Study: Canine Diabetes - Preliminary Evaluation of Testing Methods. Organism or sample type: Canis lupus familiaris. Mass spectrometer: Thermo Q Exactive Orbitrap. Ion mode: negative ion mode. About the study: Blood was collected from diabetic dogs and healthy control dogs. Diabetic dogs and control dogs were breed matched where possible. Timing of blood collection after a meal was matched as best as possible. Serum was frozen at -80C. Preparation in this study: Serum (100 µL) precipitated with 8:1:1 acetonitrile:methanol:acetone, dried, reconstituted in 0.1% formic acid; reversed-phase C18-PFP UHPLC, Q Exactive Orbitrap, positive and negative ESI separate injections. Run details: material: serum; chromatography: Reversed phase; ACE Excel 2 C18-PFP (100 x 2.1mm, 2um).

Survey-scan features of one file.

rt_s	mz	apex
338	88.9007	9.4e4
342	146.9611	3.0e5
344	92.0066	2.0e5
345	185.0431	7.7e4
347	89.0749	8.4e4
347	88.8991	8.2e4
347	88.9006	7.5e4
347	89.0769	6.9e4
349	92.0066	2.1e5
350	189.9993	7.8e4
351	100.9879	1.1e5
352	245.1140	1.4e5
352	267.0734	9.2e4
352	264.0547	6.9e4
353	89.0750	8.9e4
354	88.8991	8.3e4
355	88.9653	1.7e5
356	100.9879	1.1e5
357	175.0142	1.1e5
357	247.0131	1.6e5
357	92.0250	1.3e5
357	71.0495	8.3e4
357	185.0430	4.5e5
357	229.0328	1.8e5
358	115.0401	1.1e5
358	176.0386	8.9e4
358	89.0748	7.5e4
358	160.8420	3.3e5
358	162.8391	3.0e5
358	92.0066	1.9e5
358	88.8996	8.1e4
358	164.8360	1.0e5
358	316.0782	1.2e5
359	92.0250	1.5e5
360	87.0450	6.6e4
360	131.0350	2.5e5
361	102.9566	2.1e5
361	166.9243	8.4e4
361	92.0250	1.4e5
361	84.0087	2.9e5
361	84.9903	2.1e5
362	242.9433	2.1e5
363	88.9654	1.4e5
364	92.0066	2.0e5
364	158.0094	1.1e5
364	96.0087	8.2e4
364	246.0732	8.0e4
365	149.0090	8.3e4
365	403.0481	1.3e5
365	441.0210	9.4e4
366	381.0670	2.3e5
366	311.0629	1.9e5
366	403.0743	1.1e5
366	413.0035	8.4e4
366	581.1597	8.2e4
366	247.0466	6.9e4
366	269.0891	5.0e5
366	803.2350	3.8e5
366	325.0321	2.6e5
366	619.1062	2.0e5
366	825.2174	1.4e5
366	647.1322	1.1e5
366	330.0695	9.5e4
366	365.0850	8.9e4
366	327.0293	8.6e4
366	284.0757	8.3e4
366	127.9993	7.7e4
366	375.0797	7.0e4
366	625.1527	4.2e5
366	368.0846	2.6e5
366	571.1307	2.3e5
366	365.0508	2.3e5
366	112.0039	2.1e5
366	155.0099	1.2e5
366	139.0149	1.1e5
366	352.0900	1.0e5
366	134.0229	7.6e4
366	397.0311	3.7e5
366	148.0252	1.5e5
366	177.0406	8.9e4
366	372.1157	8.8e4
366	92.0250	1.9e5
367	146.0096	1.3e5
367	100.9879	8.8e4
367	208.0648	5.6e5
367	132.0302	1.8e5
367	115.0149	1.0e5
367	201.0151	8.7e4
368	298.9167	1.4e5
369	160.0256	8.7e4
370	115.9989	8.8e4
370	92.0250	1.9e5
371	92.0250	1.8e5
372	181.0367	1.5e5
372	159.0662	3.6e5
372	88.9655	1.4e5
372	97.0655	7.5e4
372	169.0982	3.4e5
372	142.0873	2.4e5
373	118.0146	2.0e5
373	148.9546	1.7e5
373	97.0040	2.8e5
373	210.9723	1.2e5
373	275.0710	1.1e5
373	215.0322	1.2e5
373	117.0193	1.2e5
373	289.9443	8.8e4
374	226.0723	1.2e5
374	142.0146	1.1e5
374	340.0423	9.0e4
374	429.0751	7.3e4
374	318.0607	5.6e5
374	350.0717	5.2e5
374	170.0918	3.0e5
374	132.9950	2.4e5
374	98.0245	2.1e5
374	601.1524	1.4e5
374	394.0610	1.2e5
374	611.1812	1.1e5
374	126.0198	9.6e4
374	418.0854	8.8e4
374	150.0413	8.3e4
374	565.1728	7.7e4
374	447.1635	7.3e4
374	445.1199	7.1e4
374	114.0196	3.1e5
374	180.0666	2.3e5
374	92.0066	2.3e5
374	300.0468	1.7e5
374	412.0426	7.4e4
374	92.0250	1.9e5
374	316.0671	1.8e5
374	413.1029	8.1e4
374	310.0019	1.6e5
374	338.0193	1.1e5
375	157.0254	1.5e5
375	171.0411	1.3e5
375	144.0302	1.2e5
375	138.0309	2.1e5
375	362.0169	1.3e5
375	130.0146	6.4e5
375	103.0034	3.7e5
376	286.9842	1.4e5
376	330.9740	8.7e4
376	217.9889	1.4e5
376	89.0099	1.3e5
378	92.0066	2.0e5
379	315.0834	1.3e5
379	305.0545	1.1e5
379	92.0067	2.0e5
380	203.0019	5.0e5
381	171.0663	1.9e5
381	169.0255	1.2e5
381	84.0087	4.8e5
381	368.0709	5.8e5
381	390.0789	5.4e5
381	346.0890	3.5e5
381	412.0608	2.3e5
381	92.0066	2.1e5
381	256.0940	1.1e5
381	601.1744	8.9e4
381	430.0414	8.3e4
382	326.1244	1.0e5
382	159.0775	2.8e5
382	165.0417	2.7e5
382	116.0717	2.4e5
382	187.0359	1.1e5
383	103.0147	1.5e5
383	88.9654	1.2e5
383	210.0771	4.5e5
384	92.0066	2.0e5
384	220.0648	2.0e5
385	130.0873	1.6e5
388	204.9805	8.1e4
389	86.0243	7.6e4
389	282.0497	8.2e4
389	190.0509	2.9e5
389	102.0195	1.3e5
389	246.0729	9.8e4
389	253.0829	3.3e5
389	275.0655	1.6e5
390	130.0874	4.2e5
390	173.0455	2.3e5
390	92.0066	2.1e5
390	200.1292	1.0e5
391	275.0539	1.4e5
391	239.0785	9.9e4
392	89.0103	9.0e4
394	283.0684	7.8e4
394	180.0666	7.5e4
394	206.0855	8.6e4
395	92.0250	2.3e5
395	88.9653	9.4e4
395	89.0238	3.3e5
395	92.0066	2.2e5
395	303.0832	1.5e5
395	293.0545	1.1e5
395	240.9279	1.2e5
396	96.0088	1.2e5
397	92.0250	2.2e5
397	188.0928	7.9e4
397	308.0986	8.1e4
398	286.0908	9.8e4
398	141.0557	5.9e5
398	169.0982	4.7e5
398	142.0873	3.4e5
399	203.0019	2.1e5
400	219.0774	1.4e5
401	289.0864	6.9e4
401	281.0890	1.0e5
401	396.1143	7.0e4
403	296.0999	8.1e4
404	200.1291	3.1e5
404	327.0944	2.6e5
404	365.1354	1.1e5
404	317.0652	1.1e5
404	268.1165	1.1e5
404	214.1085	1.4e5
404	225.0879	2.2e5
405	343.0892	1.2e5
405	212.0540	6.8e4
405	322.0868	7.8e4
405	143.0713	2.1e5
406	231.0774	8.3e4
406	207.0873	1.5e5
407	265.0827	7.1e4
408	92.0250	2.2e5
408	187.1087	8.3e4
408	235.0723	3.2e5
409	92.0066	2.2e5
409	284.0886	2.1e5
409	330.0941	1.7e5
409	218.9967	3.6e5
409	92.0250	2.2e5
410	229.1557	7.5e4
410	157.0506	2.3e5
411	178.9772	1.1e5
411	97.0404	9.2e4
411	115.0764	1.3e5
411	123.0201	1.4e5
411	219.0874	1.1e5
411	153.0305	1.0e5
411	290.0341	8.4e4
411	200.0927	8.2e4
411	84.0087	4.9e5
411	186.0771	1.6e5
412	159.0663	1.2e5
412	327.0009	9.1e4
412	230.9968	8.0e4
412	198.0456	7.0e4
412	259.0134	3.2e5
412	241.0329	1.1e5
412	243.0483	8.7e4
412	85.0653	7.5e4
413	187.0142	2.4e5
413	448.1438	1.5e5
413	219.0774	1.5e5
413	281.1007	9.2e4
413	249.0628	6.1e5
413	470.1513	1.9e5
413	265.0304	1.5e5
413	274.9859	7.0e4
413	288.0183	2.1e5
413	287.0384	8.9e4
413	125.0357	2.4e5
413	92.0250	2.0e5
413	137.0357	1.5e5
413	131.0596	1.4e5
413	180.0415	9.0e4
413	143.0462	8.3e4
415	127.0402	1.6e5
415	141.0306	3.2e5
415	129.0308	1.1e5
416	113.0355	2.3e5
416	111.0199	1.9e5
416	108.0202	1.1e5
416	155.9915	6.8e4
416	205.0730	1.2e5
416	260.1290	9.2e4
416	135.0312	8.4e4
416	181.0507	1.8e5
417	174.0560	3.4e5
417	92.0250	2.2e5
417	99.0197	1.6e5
417	176.0386	1.2e5
417	242.0424	7.6e4
417	98.0245	2.4e5
418	229.1192	2.6e5
418	309.1091	1.2e5
418	95.0247	8.2e4
419	92.0250	2.1e5
420	158.0822	3.9e5
422	310.1156	2.2e5
422	167.0326	8.6e4
423	92.0250	1.9e5
424	261.0073	8.4e4
424	276.0487	1.3e5
425	275.0885	1.6e5
425	307.1033	1.1e5
426	226.0696	3.3e5
426	116.0716	1.9e5
426	216.0409	8.2e4
426	194.0575	6.8e4
426	288.0399	9.4e4
426	233.0123	2.2e5
426	227.1036	8.3e4
427	185.0454	8.1e4
428	130.0874	1.3e5
428	303.0719	8.9e4
429	165.0227	1.5e5
429	232.9759	7.9e4
429	92.0250	1.8e5
430	259.1298	2.9e5
430	357.0827	7.2e4
431	251.1135	7.5e4
431	244.0652	9.6e4
431	234.0805	1.2e5
431	279.1019	5.1e5
431	229.1556	8.8e4
432	92.0250	1.8e5
432	304.9140	1.2e5
432	233.0124	1.0e5
434	219.0873	1.7e5
434	157.0506	2.1e5
434	313.0566	1.4e5
434	285.0050	5.5e5
434	346.9754	1.5e5
434	328.9947	1.1e5
434	352.9924	9.8e4
435	144.0666	3.3e5
435	261.0073	2.1e5
435	274.9762	1.5e5
435	137.0600	1.1e5
435	223.7981	7.3e4
435	123.9021	2.7e5
435	182.9211	6.7e4
435	136.8629	4.8e5
436	383.1207	3.2e5
436	125.8999	1.6e5
436	180.9235	8.0e4
436	190.0543	5.1e5
436	373.0919	8.1e4
436	114.9363	9.0e4
436	232.9147	8.3e4
437	92.0250	1.8e5
438	130.0874	1.6e5
438	280.0858	1.4e5
438	127.0514	1.1e5
439	187.0613	1.3e5
439	143.0713	1.2e5
439	99.0449	2.7e5
439	143.0350	2.0e5
440	157.0506	1.0e5
440	281.1119	1.5e5
440	238.0179	7.4e4
441	128.0354	9.3e4
441	284.9685	1.0e5
441	137.0241	6.7e4
441	155.0714	1.6e5
442	92.0066	2.3e5
442	92.0250	1.7e5
443	125.0245	3.9e5
443	107.0249	1.7e5
443	124.0517	8.4e4
443	240.9789	7.8e4
443	164.0717	4.0e5
443	234.1134	1.5e5
443	324.0724	7.7e4
444	241.0328	7.4e4
445	176.0644	1.7e5
445	230.0493	8.4e4
445	365.1352	2.1e5
445	306.0052	1.0e5
445	164.9471	7.7e4
445	248.9846	8.7e4
446	164.8361	2.5e5
446	115.0765	1.3e5
446	329.1215	1.0e5
446	251.1035	7.3e4
446	259.0134	6.0e5
446	186.0771	2.2e5
446	327.0009	1.6e5
446	170.8710	1.2e5
446	85.0653	7.8e4
446	343.0708	7.6e4
446	172.8679	7.5e4
446	170.0823	7.0e4
446	202.0873	6.3e5
446	246.0770	5.6e5
446	403.1660	5.2e5
446	187.0142	4.0e5
446	281.1005	3.0e5
446	265.0304	2.3e5
446	110.0247	1.2e5
446	274.9861	1.0e5
446	254.9283	8.9e4
446	200.0719	9.6e4
446	219.0873	8.9e4
446	214.0331	8.1e4
447	217.0175	2.5e5
